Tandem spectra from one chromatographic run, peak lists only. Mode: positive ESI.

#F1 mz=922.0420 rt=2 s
Mass:
237.877,251.084,342.884,622.037,719.128,740.564,741.513,811.460,812.348,864.869
abundance:
51,49,58,100,50,54,57,51,54,54

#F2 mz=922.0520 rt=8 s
Mass:
174.037,534.095,567.859,589.774,607.586,622.021,644.017,682.922,693.001,789.860,873.768
abundance:
53,53,70,62,58,85,100,61,55,64,53

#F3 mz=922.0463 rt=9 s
Mass:
301.183,321.922,457.819,524.872,531.793,551.684,567.666,608.996,622.031,623.026,677.712,716.895,725.888,726.080
abundance:
72,73,88,86,79,100,73,80,81,88,79,81,81,86

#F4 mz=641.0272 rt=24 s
Mass:
115.949,152.059,285.113,367.710,416.959,433.895,468.029,582.028,587.710,602.035,605.802
abundance:
39,87,50,53,61,42,46,47,38,100,43

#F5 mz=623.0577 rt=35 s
Mass:
289.944,311.948,331.954,351.961,393.971,413.977,415.972,455.988,457.985,475.996,477.990,540.007,541.009,558.017
abundance:
6,5,11,8,22,16,13,18,6,25,40,100,13,29

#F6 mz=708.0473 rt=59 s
Mass:
540.019,582.010,602.027,603.039,603.986,622.020,667.997,669.995,688.007,690.004,691.015,691.984,692.021,705.984
abundance:
18,24,100,12,10,27,9,12,27,81,22,15,13,36

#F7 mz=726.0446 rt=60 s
Mass:
477.979,540.009,582.034,602.026,603.028,622.024,669.992,688.004,690.002,691.007,705.998,708.018,709.011,710.008
abundance:
11,13,14,93,14,16,10,19,54,13,10,100,20,20

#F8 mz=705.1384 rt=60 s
Mass:
477.987,520.014,540.011,562.023,582.016,583.022,602.024,603.029,622.031,669.996,686.035,688.009,690.009,691.008
abundance:
5,6,14,7,19,8,100,6,8,14,5,15,32,5

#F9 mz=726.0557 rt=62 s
Mass:
540.004,582.017,583.022,602.026,603.023,670.007,688.001,689.999,691.009,692.001,706.013,708.013,709.016,710.017
abundance:
13,15,9,80,10,10,10,67,18,15,18,100,27,25

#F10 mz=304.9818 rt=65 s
Mass:
222.940,223.944,224.942,240.953,241.952,242.949,248.979,249.980,258.963,259.965,260.961,276.974,277.974,278.972
abundance:
41,23,16,62,23,19,38,17,75,36,29,100,39,39

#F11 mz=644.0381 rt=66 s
Mass:
237.069,239.067,242.931,323.053,351.052,373.944,412.919,415.053,446.944,468.905,468.933,470.907,551.996,584.903
abundance:
100,69,67,81,87,83,80,64,69,79,57,55,94,59

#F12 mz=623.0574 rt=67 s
Mass:
191.078,204.960,291.939,331.953,393.972,413.978,415.055,415.972,455.988,475.994,477.993,540.004,541.004,558.022
abundance:
14,10,8,16,25,15,8,8,16,28,37,100,11,38

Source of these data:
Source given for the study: Colostethus panamansis
Mass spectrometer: maXis
Run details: setting: ventral skin; extract: ethyl acetate; medium: R2A broth
Data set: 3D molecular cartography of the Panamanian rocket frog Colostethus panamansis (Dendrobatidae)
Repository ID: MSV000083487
